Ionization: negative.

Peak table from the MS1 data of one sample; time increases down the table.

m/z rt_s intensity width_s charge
137.010 3 4.6e1 6 -
104.927 4 5.1e0 2 -
307.849 4 7.1e0 2 -
134.866 5 9.1e0 5 -
146.937 7 1.5e1 7 -
165.898 8 6.1e0 3 -
190.924 9 2.1e1 6 -
178.975 10 1.1e1 11 -
229.015 10 6.7e0 6 -
180.906 10 7.1e0 4 -
159.894 10 6.1e0 5 -
183.011 11 1.9e1 9 -
162.982 12 1.3e1 4 -
102.948 12 2.2e1 10 -
116.928 13 1.8e1 7 -
262.857 13 7.1e0 4 -
160.892 14 6.1e0 8 -
152.906 14 7.1e0 4 -
100.932 16 6.1e0 2 -
134.866 18 7.1e0 7 -
183.012 19 1.8e1 4 -
190.924 19 1.6e1 5 -
132.862 20 6.0e0 6 -
150.910 20 5.1e0 7 -
263.854 21 6.1e0 4 -
145.930 22 1.0e1 8 -
117.927 22 6.1e0 5 -
162.893 22 1.1e1 5 -
162.973 23 1.0e1 5 -
152.892 23 5.1e0 4 -
103.919 24 9.1e0 2 -
180.888 24 5.1e0 4 -
137.008 25 5.5e1 15 -
183.015 25 1.6e1 5 -
162.987 25 1.1e1 4 -
102.947 25 2.7e1 15 -
174.878 26 9.7e0 3 -
102.951 28 2.0e1 5 -
263.860 28 1.0e1 3 -
160.890 28 6.1e0 3 -
